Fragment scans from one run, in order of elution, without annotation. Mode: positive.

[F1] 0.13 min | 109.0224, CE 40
mz,intensity
72.937,6
77.999,6
86.007,8
87.004,100
90.948,5
96.009,23

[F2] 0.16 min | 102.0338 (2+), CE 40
mz,intensity
55.055,16
56.965,100
58.505,7
59.049,5
60.045,17
67.510,50
76.515,49
79.018,32
83.049,7
85.521,7
88.023,33

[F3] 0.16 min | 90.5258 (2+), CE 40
mz,intensity
56.965,100
58.505,6
67.510,42
76.515,61
79.018,8
85.521,15
88.023,12

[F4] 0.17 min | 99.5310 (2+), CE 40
mz,intensity
56.965,83
58.505,8
60.045,14
67.510,31
72.044,5
72.937,4
76.515,100
79.018,9
81.070,5
85.520,69
87.004,31
88.023,20
94.526,6
96.009,6
97.010,7
97.028,6
113.963,14
115.964,7
131.974,10

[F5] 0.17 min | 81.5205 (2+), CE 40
mz,intensity
56.965,100
58.505,7
59.521,6
60.958,5
67.510,41
68.527,5
71.029,12
76.515,51
79.054,9
85.520,10

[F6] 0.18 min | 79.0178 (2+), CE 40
mz,intensity
56.965,100
58.505,5
60.045,5
67.510,34
76.515,50
85.520,8

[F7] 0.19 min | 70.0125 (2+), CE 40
mz,intensity
53.003,6
56.965,100
66.239,5
67.510,43
76.515,48

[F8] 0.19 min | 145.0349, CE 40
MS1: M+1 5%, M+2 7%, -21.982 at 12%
mz,intensity
56.965,17
84.960,100
97.008,19
102.970,25
120.980,13
122.019,58

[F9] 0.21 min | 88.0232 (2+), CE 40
mz,intensity
56.965,100
60.045,16
67.510,32
70.065,6
76.515,83
79.018,5
85.521,43
88.023,7

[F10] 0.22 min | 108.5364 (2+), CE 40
mz,intensity
56.965,55
60.045,38
67.054,29
67.510,19
72.937,7
76.515,100
80.050,17
81.045,4
81.070,8
85.520,79
86.006,8
88.023,18
96.044,4
97.028,22
116.002,15
125.961,4
134.012,27
152.023,7

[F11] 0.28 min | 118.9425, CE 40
mz,intensity
60.045,100

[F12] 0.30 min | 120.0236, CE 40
mz,intensity
56.965,8
60.045,100
61.040,21
61.048,5
84.960,27
97.008,19
102.970,8
120.023,13

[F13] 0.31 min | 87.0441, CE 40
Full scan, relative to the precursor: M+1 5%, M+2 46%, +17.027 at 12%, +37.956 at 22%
mz,intensity
56.965,100
60.045,14
69.034,4
79.018,4
87.044,23

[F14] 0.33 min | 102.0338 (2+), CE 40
mz,intensity
55.055,23
56.965,100
57.034,4
59.049,9
60.045,36
60.958,4
67.510,31
76.515,46
78.512,4
79.018,19
83.049,10
84.960,44
85.028,8
85.521,10
88.023,27
120.981,8

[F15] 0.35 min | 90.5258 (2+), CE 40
mz,intensity
56.965,100
58.505,9
67.510,43
76.515,55
79.018,10
85.521,10
88.023,11

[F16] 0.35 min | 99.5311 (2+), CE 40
mz,intensity
56.965,93
58.505,6
60.045,13
67.510,38
72.044,6
76.515,100
79.018,16
85.520,56
88.023,29
97.007,5
97.029,5

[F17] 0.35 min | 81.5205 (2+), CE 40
mz,intensity
56.965,100
58.505,5
60.958,11
67.510,40
69.507,10
71.029,7
76.515,44
78.512,7
79.054,5
85.521,6

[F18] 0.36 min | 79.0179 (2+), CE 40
mz,intensity
56.965,100
58.505,5
67.510,35
76.515,48
85.520,11

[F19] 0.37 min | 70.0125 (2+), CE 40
mz,intensity
56.965,100
58.505,5
67.510,29
76.515,50
85.521,5

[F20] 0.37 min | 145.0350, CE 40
mz,intensity
56.965,20
84.960,100
97.008,5
102.970,25
116.966,7
120.981,12
122.019,19

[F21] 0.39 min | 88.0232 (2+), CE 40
mz,intensity
56.965,100
58.505,4
60.045,13
67.510,26
76.515,73
79.018,5
85.520,43
88.023,8

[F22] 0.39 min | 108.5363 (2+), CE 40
mz,intensity
56.965,50
60.045,30
67.054,18
67.510,17
71.929,4
76.515,100
79.018,9
80.050,8
81.070,10
85.521,63
88.023,30
90.903,8
97.029,25
116.002,9
125.961,7
134.012,22

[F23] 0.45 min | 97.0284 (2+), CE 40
mz,intensity
55.055,8
56.050,16
56.965,94
60.045,19
67.510,19
69.034,10
70.029,7
70.040,8
76.515,100
78.997,8
79.054,8
80.013,11
83.523,7
85.520,84
88.023,11
94.526,7
97.029,36
134.012,13

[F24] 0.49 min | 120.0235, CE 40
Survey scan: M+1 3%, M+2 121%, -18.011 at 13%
mz,intensity
56.965,13
60.045,100
61.040,31
61.048,4
72.937,6
78.997,4
84.960,64
90.948,5
97.008,30
102.970,17
120.024,21

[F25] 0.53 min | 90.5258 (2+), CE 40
mz,intensity
56.965,100
58.505,6
67.510,41
76.515,53
79.018,8
85.520,12
88.023,12

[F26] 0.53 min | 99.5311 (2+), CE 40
mz,intensity
56.965,100
58.505,7
60.045,12
67.510,39
72.044,7
76.515,94
79.018,19
85.521,49
88.023,26
97.008,7
97.029,4

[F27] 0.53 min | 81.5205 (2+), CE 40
mz,intensity
56.965,100
58.505,4
60.958,12
67.510,38
69.507,6
71.029,6
76.515,53
78.512,6
79.054,5
85.521,5

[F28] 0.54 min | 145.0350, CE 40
mz,intensity
56.965,16
72.081,9
84.960,100
97.008,5
102.970,30
120.981,16
122.019,18

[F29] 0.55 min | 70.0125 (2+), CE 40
mz,intensity
56.965,100
67.510,36
76.515,39
85.520,4

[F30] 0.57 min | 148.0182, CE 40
mz,intensity
56.965,11
84.960,100
88.953,18
97.008,12
102.970,21
106.963,4
120.981,9

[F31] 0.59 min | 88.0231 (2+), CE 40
mz,intensity
56.965,100
58.505,6
60.045,7
67.510,28
76.515,57
79.018,5
85.520,29
88.023,8

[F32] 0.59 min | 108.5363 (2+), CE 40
mz,intensity
56.965,59
60.045,23
67.510,23
74.975,6
76.515,100
77.013,6
79.018,11
85.520,67
88.023,28
97.028,17
97.991,6
116.002,10
134.012,8

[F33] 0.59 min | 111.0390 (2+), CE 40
mz,intensity
56.965,94
58.505,10
60.045,14
67.510,46
74.975,5
76.515,100
79.018,51
85.520,54
88.023,68
97.028,12

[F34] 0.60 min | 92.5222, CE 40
mz,intensity
56.965,79
58.961,14
59.961,5
60.958,100
81.014,8
84.960,23
90.020,11

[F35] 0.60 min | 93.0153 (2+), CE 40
mz,intensity
56.965,76
60.502,10
60.958,100
67.510,5
69.507,56
71.029,6
76.515,6
78.512,60
81.015,10
84.960,31
87.517,12
90.020,12
91.010,5
102.970,7

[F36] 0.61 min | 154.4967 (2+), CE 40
mz,intensity
56.965,62
72.937,7
84.960,45
90.948,4
102.970,10
109.959,8
119.973,11
128.978,42
137.983,100
140.486,8
146.989,4
149.491,13
172.952,11
190.962,7

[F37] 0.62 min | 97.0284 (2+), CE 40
mz,intensity
56.050,5
56.965,100
58.505,5
60.045,19
67.510,19
74.518,5
74.976,5
76.515,96
79.018,7
83.523,9
85.521,74
88.023,12
97.028,8
116.001,4

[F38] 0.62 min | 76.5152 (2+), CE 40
mz,intensity
56.965,100
60.045,11
67.510,10
74.975,4
76.515,32
85.520,21

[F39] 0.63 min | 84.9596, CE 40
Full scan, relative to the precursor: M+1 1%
mz,intensity
56.965,100
71.952,8
84.960,63

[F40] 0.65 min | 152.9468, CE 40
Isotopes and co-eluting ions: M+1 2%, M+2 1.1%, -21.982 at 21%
mz,intensity
82.438,100
109.783,92
133.725,93

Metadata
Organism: Canis lupus familiaris
Instrument: Thermo Q Exactive Orbitrap
Material: serum
Sample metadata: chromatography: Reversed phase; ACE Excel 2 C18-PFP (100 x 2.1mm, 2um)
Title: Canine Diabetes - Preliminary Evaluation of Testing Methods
